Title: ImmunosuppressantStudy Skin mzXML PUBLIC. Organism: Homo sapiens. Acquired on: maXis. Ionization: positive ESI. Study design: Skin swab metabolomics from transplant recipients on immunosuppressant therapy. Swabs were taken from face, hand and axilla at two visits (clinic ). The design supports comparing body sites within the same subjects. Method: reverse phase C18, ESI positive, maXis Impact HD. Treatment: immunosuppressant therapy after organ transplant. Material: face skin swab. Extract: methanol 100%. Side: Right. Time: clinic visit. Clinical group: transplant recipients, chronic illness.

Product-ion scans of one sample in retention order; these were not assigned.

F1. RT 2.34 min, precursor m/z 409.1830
94.0413/8.9
136.0594/16.7
140.0693/7.6
179.1242/8.9
184.0625/8.4
190.9966/8.9
208.0678/7.6
209.0784/12.2
217.0651/9.9
223.0590/9.9
237.1221/9.6
239.1288/10.2
246.1141/8.9
253.1266/8.4
255.0127/10.2
262.0602/7.9
278.1585/24.1
279.1636/11.9
289.9991/8.6
325.0759/8.1
339.9459/10.4
409.1827/100.0

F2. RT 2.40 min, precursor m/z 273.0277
80.0507/4.4
91.0566/5.4
92.0504/27.7
107.0128/5.5
107.0355/4.6
108.0447/100.0
108.0677/8.4
109.0487/20.2
110.0629/10.4
116.0270/9.9
117.0262/4.7
130.1249/5.4
133.0856/4.7
137.0596/4.7
156.0113/39.7
157.0167/6.0
158.0081/10.7
159.0763/4.6
211.0804/5.4

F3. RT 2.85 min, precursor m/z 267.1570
93.0700/10.0
103.0543/10.2
115.0574/19.3
119.0840/11.5
129.0696/10.5
131.0512/14.0
143.0842/11.1
145.0626/10.5
157.0661/10.5
159.0784/20.3
161.0608/10.3
170.0737/16.5
173.0604/12.3
175.0759/22.4
187.0777/11.5
190.0603/10.5
198.0682/12.8
203.0685/11.7
205.0875/11.1
249.1463/23.2
250.1446/10.3
267.1564/100.0

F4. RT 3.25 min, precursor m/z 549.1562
96.0448/4.8
113.0598/4.3
144.0712/4.3
181.0491/10.6
182.0541/8.0
183.0565/5.1
184.0699/5.4
187.0812/4.4
193.1272/5.4
204.0855/4.7
220.0367/12.8
222.0488/5.0
249.1479/5.5
259.0898/5.2
320.1255/5.0
365.0784/7.6
395.1989/5.9
403.0924/4.7
519.1125/4.6
547.1724/4.8
547.2171/6.4
549.1562/100.0

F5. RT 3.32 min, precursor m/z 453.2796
103.0577/8.5
117.0607/8.5
142.0585/9.7
159.0788/14.6
171.1107/9.7
187.9812/10.5
201.1206/8.0
213.1658/8.5
219.0530/8.5
267.0842/8.8
267.2181/9.0
268.1364/8.5
293.1684/10.9
312.1729/8.5
322.9359/8.3
330.1071/8.3
393.2151/9.7
435.2352/8.3
436.2751/8.5
451.2301/27.5
451.2653/43.3
453.2817/100.0

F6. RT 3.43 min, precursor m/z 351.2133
97.0683/5.4
98.0616/5.7
107.0818/6.1
121.0982/5.4
127.0089/6.7
137.0927/6.4
139.0765/5.4
154.9416/5.2
155.1028/5.6
169.1004/5.2
181.0993/6.7
191.0957/5.2
204.1367/6.1
234.1446/5.2
236.0499/5.6
237.1036/5.2
261.1487/5.9
293.1616/6.4
333.2020/9.3
349.1632/7.4
349.2021/11.8
351.2133/100.0

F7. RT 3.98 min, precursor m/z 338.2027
91.0528/39.1
105.0717/36.8
122.0380/36.8
131.0853/40.2
133.0977/48.3
139.0711/42.5
149.0945/33.3
153.0829/34.5
157.1032/34.5
165.1180/37.9
183.1013/43.7
193.0857/35.6
195.1083/63.2
202.1104/28.7
205.1595/36.8
237.1435/39.1
293.1343/41.4
301.2223/34.5
319.1891/36.8
338.2021/100.0

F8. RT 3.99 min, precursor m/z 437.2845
99.0442/7.4
121.0281/8.1
149.0908/8.3
163.0823/7.7
165.0856/7.7
177.0513/9.6
223.0858/8.7
235.1299/10.9
236.1264/8.9
241.0697/7.4
243.1023/9.4
255.1781/7.9
277.1758/8.7
317.1289/8.1
319.1453/16.8
335.1895/11.3
375.2143/7.7
417.2472/9.6
419.2579/12.5
435.2398/52.8
435.2707/100.0
437.2848/57.7

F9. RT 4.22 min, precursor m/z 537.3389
137.0626/9.4
163.1303/9.2
167.0719/12.9
176.0802/12.0
187.0786/12.4
207.0751/9.6
209.1154/17.8
211.0949/12.7
217.1238/9.2
225.1190/12.0
251.1288/11.7
253.1442/13.4
271.1220/9.6
309.1651/10.1
319.2568/9.6
335.1839/10.1
393.2225/9.4
419.2407/12.9
421.2510/13.6
477.2562/19.0
535.3242/71.6
537.3348/100.0

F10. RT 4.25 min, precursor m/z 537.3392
59.9990/8.3
139.0742/14.3
177.0558/9.3
177.0896/9.8
186.0667/8.5
193.1644/8.7
195.0555/8.1
207.1066/9.8
231.1376/8.3
245.1248/9.8
250.1530/8.7
279.1244/11.4
315.1249/8.1
323.1840/8.9
324.1968/8.1
419.2390/19.3
421.2510/13.3
477.2801/11.4
480.2127/11.6
534.3041/13.1
535.3210/84.7
537.3366/100.0

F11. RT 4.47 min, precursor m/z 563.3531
101.0600/18.4
149.0946/11.5
163.0366/14.0
165.1334/13.7
167.0663/15.6
171.1030/12.2
184.0755/11.2
223.1263/13.1
234.0929/12.2
307.1624/11.2
318.2436/15.6
319.1573/12.5
319.1822/18.7
325.1857/11.2
332.1915/17.8
381.2350/11.8
393.2262/15.0
447.2769/19.3
449.2831/13.1
505.2783/14.3
561.3340/49.5
563.3530/100.0

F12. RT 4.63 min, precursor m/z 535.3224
154.0950/8.1
227.1316/13.3
239.0703/7.9
249.1447/15.0
251.1282/9.1
279.1487/8.7
293.1685/10.6
305.1963/11.4
335.1816/16.4
337.1936/9.4
351.2068/8.7
373.1539/8.1
373.2151/9.8
377.1902/9.4
391.2045/11.4
392.2158/8.9
419.2406/28.9
420.2304/8.5
435.2621/11.2
517.3140/8.5
533.3048/31.0
535.3232/100.0

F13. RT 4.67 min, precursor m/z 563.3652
99.0442/7.7
110.1293/6.5
133.1004/6.8
139.1118/10.6
147.1169/7.9
153.0894/7.7
163.1001/6.0
177.0563/11.2
189.0888/6.3
261.0944/6.0
265.1346/7.9
307.1908/6.5
363.2047/7.1
371.1437/9.1
378.2205/9.2
447.2806/8.2
448.2690/7.4
461.2553/6.3
527.3556/6.2
561.2679/7.6
561.3392/27.6
563.3681/100.0

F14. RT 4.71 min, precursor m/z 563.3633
99.0807/11.5
121.0325/10.9
125.0906/11.5
131.0854/15.9
143.0667/14.8
177.0559/19.0
181.0475/12.0
181.0833/12.5
186.1319/16.1
188.1206/13.3
197.1359/13.3
216.1478/11.2
227.1228/12.0
231.1185/10.9
279.1089/12.5
411.2761/11.7
447.2747/11.2
475.2855/11.2
489.2856/12.8
505.3109/11.2
561.3381/47.9
563.3593/100.0

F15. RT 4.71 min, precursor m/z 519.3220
97.1036/11.9
183.1095/7.8
191.1096/10.4
191.1398/8.5
197.1255/7.6
246.1580/7.2
247.0917/8.9
259.1541/8.5
359.1802/9.6
375.2113/8.3
403.2175/8.9
419.2685/9.3
441.2470/9.1
461.2436/7.6
461.2864/7.4
467.3331/7.2
501.2813/7.9
503.3358/11.9
516.3168/7.6
517.2892/12.1
517.3118/19.8
519.3259/100.0

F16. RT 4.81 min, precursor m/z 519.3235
93.0661/5.6
123.0791/5.4
175.1144/7.9
187.0949/5.9
191.1040/6.2
217.1414/5.6
227.1644/6.0
241.1378/5.6
283.0351/5.6
293.1664/5.6
333.1709/12.4
335.1927/7.7
348.2163/6.7
419.2729/7.6
431.2819/9.4
460.2752/5.6
461.2448/9.1
501.3164/6.2
503.2542/6.0
517.2790/15.3
517.3168/10.1
519.3259/100.0

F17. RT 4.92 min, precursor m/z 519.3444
95.0483/21.8
95.0832/23.0
97.0664/21.2
107.0829/22.4
121.0611/23.0
121.1005/32.7
124.0837/20.6
125.0216/22.4
147.0878/38.8
209.0879/21.2
232.0773/21.2
245.1446/42.4
285.2104/22.4
297.1614/21.2
310.1427/22.4
333.1976/39.4
347.2164/38.8
352.1855/21.2
403.2485/23.6
459.2726/28.5
461.2928/22.4
517.3138/100.0

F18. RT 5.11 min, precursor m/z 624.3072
227.1255/4.0
329.9555/4.1
333.9500/4.1
393.9695/4.6
413.9781/5.2
435.1989/4.4
457.9828/4.9
475.9933/5.6
477.9913/5.5
540.0105/22.4
558.0204/9.6
622.0281/100.0
624.3065/5.8

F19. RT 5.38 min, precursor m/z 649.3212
97.0682/6.0
149.1345/5.6
175.0932/6.8
189.1045/6.3
191.1093/17.4
227.1289/13.7
236.0966/7.6
249.1077/22.6
249.1558/7.5
251.1209/8.2
263.1347/7.6
265.0928/6.4
319.1847/6.4
351.1804/6.9
379.2462/8.8
423.2024/6.7
461.2087/10.1
475.2278/18.5
493.2414/6.4
647.3014/10.3
647.3969/13.1
649.3162/100.0

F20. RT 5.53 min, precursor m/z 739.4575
96.0566/6.2
125.0942/10.0
184.0757/6.8
227.1237/7.7
237.1055/8.5
291.1966/7.5
339.1237/6.8
350.0956/6.3
352.2152/6.3
353.1711/9.0
353.2247/13.0
409.2162/12.5
551.3497/9.3
563.3223/6.5
569.3371/6.8
579.3534/8.8
623.3792/6.7
721.4492/9.0
736.4081/7.2
737.4020/19.8
737.4808/25.0
739.4597/100.0

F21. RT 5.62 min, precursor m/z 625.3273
125.0948/6.4
171.0988/4.9
227.1302/8.6
228.1230/4.5
239.1444/4.5
287.9473/4.7
393.9728/9.6
435.2292/12.6
437.2143/7.2
455.9798/4.1
477.9858/9.1
540.0092/14.0
558.0099/7.2
579.3115/4.5
622.0280/100.0
623.0316/24.3
623.3397/27.4
625.3223/26.4

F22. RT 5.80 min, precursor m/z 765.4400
126.1016/7.6
155.1053/9.5
228.1328/7.6
233.1493/7.1
245.1387/8.7
275.2023/7.6
293.2126/7.6
319.1893/6.8
387.2458/9.8
399.2407/8.7
407.1947/6.7
422.2345/7.4
437.2120/8.4
551.3129/6.5
565.7614/6.5
577.3337/20.4
578.3422/9.8
579.3097/7.6
749.4465/6.7
763.4103/16.1
763.4288/17.6
765.4395/100.0

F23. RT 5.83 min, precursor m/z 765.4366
171.0984/7.6
176.1093/10.6
189.1152/8.5
193.0803/8.2
211.0924/14.0
227.1309/11.8
233.1533/8.8
291.1560/9.0
351.1796/11.4
351.2128/9.8
407.2014/7.7
407.2858/6.9
437.2111/12.5
489.3162/8.2
577.3315/9.0
577.4500/6.8
578.3331/9.5
579.3441/7.4
747.4498/6.8
749.4357/6.8
763.4280/23.0
765.4358/100.0

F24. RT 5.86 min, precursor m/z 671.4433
99.0462/11.2
133.0985/14.9
151.1082/15.5
159.1184/13.1
183.1037/12.8
189.1204/17.1
223.1471/11.5
227.1264/22.1
231.1376/13.6
277.2147/13.1
291.1534/12.0
324.2041/15.5
335.1898/18.7
377.2143/15.2
380.1975/11.7
389.1849/13.1
397.2168/13.9
467.3283/12.3
669.3214/17.3
669.3652/11.5
669.4293/18.9
671.4471/100.0

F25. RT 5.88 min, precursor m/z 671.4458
125.1017/8.1
149.1039/9.2
165.0905/13.6
173.0978/6.8
197.0939/9.2
209.1140/8.8
215.1330/7.3
229.1563/9.2
236.1020/7.2
253.1819/12.8
258.2764/10.5
259.1701/8.4
323.1973/11.6
407.2856/9.9
439.3222/10.5
467.3105/9.2
485.3638/8.3
623.3358/8.6
637.4038/7.2
669.3348/9.9
669.4334/20.7
671.4481/100.0

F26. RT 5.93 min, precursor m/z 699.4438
109.1059/4.2
125.0959/4.1
133.0858/3.4
150.0555/2.8
175.1450/3.1
189.1081/2.7
209.1113/3.1
212.1816/2.7
213.1167/3.8
215.1420/3.1
223.1342/3.6
245.1387/3.1
331.2053/2.7
340.1810/2.8
393.2597/7.2
500.2802/3.4
511.3399/4.0
605.4168/2.7
695.4351/2.9
696.4103/4.9
697.4235/6.5
699.4435/100.0

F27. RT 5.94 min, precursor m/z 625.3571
135.0817/5.0
142.1358/5.0
184.0713/6.0
189.1132/5.0
212.1091/5.7
229.1449/5.1
307.2028/6.2
331.9557/10.7
333.1427/6.8
373.9648/7.0
435.3184/5.1
437.2148/9.3
437.2515/5.1
455.9924/8.4
475.9904/6.7
477.9881/6.2
540.0046/10.5
541.0094/6.0
558.0159/5.4
622.0294/100.0
623.0306/38.0
625.3573/21.5

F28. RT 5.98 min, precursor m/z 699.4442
81.0744/11.2
125.0996/13.6
137.0954/11.7
170.0887/10.6
189.1326/12.8
199.1132/15.4
205.1214/12.5
209.1208/11.4
223.1335/13.6
227.1285/32.4
239.1505/11.7
267.1904/16.5
283.1609/17.0
289.1827/13.3
305.1706/10.9
397.2259/18.1
415.2054/10.9
682.8952/11.4
696.3884/10.9
696.4232/34.8
697.4184/77.1
699.4452/100.0

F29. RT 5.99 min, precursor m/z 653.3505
184.0784/11.6
189.1118/23.9
209.1261/9.9
211.0964/16.6
212.1025/12.3
225.1216/9.7
227.1271/14.7
239.1262/19.8
255.1020/10.6
279.1756/21.6
293.2124/10.3
345.1871/10.8
385.2297/9.9
437.2161/22.8
438.2141/10.3
465.2448/17.7
466.2448/9.5
483.2474/9.3
609.3169/15.3
650.4268/9.7
651.3796/16.6
653.3520/100.0

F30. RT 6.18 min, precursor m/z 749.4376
143.1025/11.0
184.0722/13.4
189.1144/14.9
227.1262/34.8
227.2010/100.0
228.2046/34.8
277.2258/13.1
293.2301/11.0
382.2508/10.2
415.2362/11.5
419.2440/10.2
525.3339/12.6
649.4503/23.3
729.5059/10.5
731.3994/14.1
733.4050/10.5
746.4590/17.8
746.5129/12.3
747.4188/18.1
747.4619/19.4
747.5289/13.6
749.4384/27.2
